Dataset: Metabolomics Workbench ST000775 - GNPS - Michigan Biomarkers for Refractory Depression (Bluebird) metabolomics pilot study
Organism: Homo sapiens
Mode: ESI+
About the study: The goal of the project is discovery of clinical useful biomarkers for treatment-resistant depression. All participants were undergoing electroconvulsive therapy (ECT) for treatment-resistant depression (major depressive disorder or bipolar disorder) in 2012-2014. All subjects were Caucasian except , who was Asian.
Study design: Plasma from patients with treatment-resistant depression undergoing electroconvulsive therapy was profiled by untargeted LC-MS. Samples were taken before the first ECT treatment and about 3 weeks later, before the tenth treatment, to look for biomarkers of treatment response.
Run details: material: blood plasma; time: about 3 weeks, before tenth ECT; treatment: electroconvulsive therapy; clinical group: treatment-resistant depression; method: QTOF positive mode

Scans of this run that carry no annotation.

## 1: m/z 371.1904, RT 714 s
- high [over 50%]: 195.036
- mid [10 to 50%]: 59.063 116.968 268.949 310.997 329.009
- low [up to 10%]: 134.979 184.856 353.044

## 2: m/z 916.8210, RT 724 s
- high [over 50%]: 916.809
- low [up to 10%]: 59.063 612.882 617.613 722.481 722.557 821.461 831.558 839.484 854.809 856.519 856.777 881.574 899.770

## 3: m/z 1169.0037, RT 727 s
- high [over 50%]: 429.371 1168.997
- mid [10 to 50%]: 430.376 445.366 446.371
- low [up to 10%]: 503.421

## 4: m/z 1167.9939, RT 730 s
- high [over 50%]: 429.372 1167.995
- mid [10 to 50%]: 445.366
- low [up to 10%]: 503.420

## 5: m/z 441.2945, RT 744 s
- high [over 50%]: 441.298
- low [up to 10%]: 59.063 182.999 195.037 217.020 259.067 261.028 321.051 359.243 364.193 380.960 381.013 381.057 383.309

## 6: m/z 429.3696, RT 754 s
- high [over 50%]: 429.371
- mid [10 to 50%]: 165.091 195.036 371.053 383.330
- low [up to 10%]: 116.968 163.112 177.091 191.106 193.021 205.123 219.138 235.069 329.008

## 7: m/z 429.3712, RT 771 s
- high [over 50%]: 429.373
- mid [10 to 50%]: 165.091 195.036 371.055 383.330
- low [up to 10%]: 116.967 163.112 177.091 205.122 235.067 237.083 329.007 368.979 371.159

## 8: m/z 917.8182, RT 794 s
- high [over 50%]: 917.824
- low [up to 10%]: 59.063 195.038 612.916 613.903 723.641 773.509 822.445 822.479 832.576 835.610 835.675

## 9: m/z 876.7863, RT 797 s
- high [over 50%]: 876.798
- mid [10 to 50%]: 577.517 603.532
- low [up to 10%]: 575.509 576.503 579.528

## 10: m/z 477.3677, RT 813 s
- high [over 50%]: 417.050 477.372
- mid [10 to 50%]: 59.063 195.037 217.017 223.026 283.224 357.005 372.996 416.971 442.334
- low [up to 10%]: 314.992 372.965 460.277

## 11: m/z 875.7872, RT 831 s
- high [over 50%]: 875.782
- mid [10 to 50%]: 576.503 578.518 602.522
- low [up to 10%]: 59.063 575.502 577.521 601.516 603.533 604.538 681.577 858.754

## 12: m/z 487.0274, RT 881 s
- high [over 50%]: 427.009
- mid [10 to 50%]: 232.984 324.906 445.022 487.031
- low [up to 10%]: 339.046

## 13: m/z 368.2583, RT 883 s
- high [over 50%]: 368.260
- mid [10 to 50%]: 307.976 333.279
- low [up to 10%]: 102.093 195.036 238.974 247.957 264.024 265.964 308.009 333.205 351.221 351.238 351.288

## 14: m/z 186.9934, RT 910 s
- high [over 50%]: 104.993
- mid [10 to 50%]: 127.956 169.967 186.994
- low [up to 10%]: 85.947 145.963

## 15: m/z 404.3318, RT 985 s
- high [over 50%]: 369.301
- mid [10 to 50%]: 387.319
- low [up to 10%]: 59.063 283.927 299.934 341.312 343.963 363.076

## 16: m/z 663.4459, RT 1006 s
- high [over 50%]: 663.451
- mid [10 to 50%]: 495.262 551.325 607.387
- low [up to 10%]: 217.017 259.070 383.145 411.030 439.206 455.011 469.326 603.249 605.043 605.057

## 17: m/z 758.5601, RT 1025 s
- high [over 50%]: 758.568
- mid [10 to 50%]: 184.073
- low [up to 10%]: 281.053 341.020 503.099

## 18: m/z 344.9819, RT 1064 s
- high [over 50%]: 262.981 344.983
- mid [10 to 50%]: 104.993 181.015 328.081
- low [up to 10%]: 180.977 199.025 225.006 241.073

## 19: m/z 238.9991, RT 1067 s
- high [over 50%]: 239.000
- mid [10 to 50%]: 116.969 163.075 180.978 197.041
- low [up to 10%]: 59.052 80.948 88.937 98.976 105.034 117.972 152.889 160.992 196.039

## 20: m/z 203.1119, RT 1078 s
- high [over 50%]: 82.999 101.009 143.055
- mid [10 to 50%]: 111.004 143.019 161.065 185.093 203.111
- low [up to 10%]: 119.021 125.072 155.083 167.081

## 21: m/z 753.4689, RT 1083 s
- high [over 50%]: 753.465
- mid [10 to 50%]: 133.078 177.114
- low [up to 10%]: 89.063 528.779 614.863 640.830 751.071 751.109

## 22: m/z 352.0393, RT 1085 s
- high [over 50%]: 232.982 293.004
- mid [10 to 50%]: 146.872 148.889 250.995 292.016 311.011 352.042

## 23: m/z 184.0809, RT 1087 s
- high [over 50%]: 82.999 101.009 124.025
- mid [10 to 50%]: 111.004 143.018 143.056 184.082
- low [up to 10%]: 119.018 125.110 142.033 161.068

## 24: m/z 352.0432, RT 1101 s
- high [over 50%]: 232.982 293.004
- mid [10 to 50%]: 146.871 148.888 250.994 311.020
- low [up to 10%]: 98.975 232.245 352.038

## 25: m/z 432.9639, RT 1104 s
- high [over 50%]: 256.962 414.949
- mid [10 to 50%]: 195.033 216.947 310.891 312.996 313.050 314.986 350.955 372.896 372.959 374.934 388.881 414.967

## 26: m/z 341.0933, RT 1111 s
- high [over 50%]: 341.097
- mid [10 to 50%]: 98.974 154.946 214.958 220.945 258.963 280.969 296.955
- low [up to 10%]: 59.063 152.066 158.903 158.994 252.882 296.984

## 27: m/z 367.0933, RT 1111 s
- high [over 50%]: 59.063 309.040
- mid [10 to 50%]: 263.027
- low [up to 10%]: 195.034 219.001 235.981

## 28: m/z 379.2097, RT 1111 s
- high [over 50%]: 214.954
- mid [10 to 50%]: 154.932 196.943 256.964 256.997 258.963
- low [up to 10%]: 172.945 216.949 232.963 257.965 275.012 276.975 319.003

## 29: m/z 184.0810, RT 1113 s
- high [over 50%]: 82.999 101.010 124.025
- mid [10 to 50%]: 111.005 119.019 143.056 184.078
- low [up to 10%]: 142.035 143.017 161.066 166.132

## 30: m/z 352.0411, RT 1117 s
- high [over 50%]: 232.983 293.003
- mid [10 to 50%]: 146.871 148.889 250.986 311.015 352.046
- low [up to 10%]: 59.064 98.977 274.948 292.015 293.033 335.209

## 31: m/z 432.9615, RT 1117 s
- high [over 50%]: 256.962
- mid [10 to 50%]: 195.033 233.003 263.054 312.927 313.002 346.882 372.945 374.926 388.909 390.891 414.935 414.953 416.265

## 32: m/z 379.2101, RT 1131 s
- high [over 50%]: 214.954
- mid [10 to 50%]: 154.933 196.944 256.965 256.999 258.962
- low [up to 10%]: 172.944 232.966 275.012 318.998
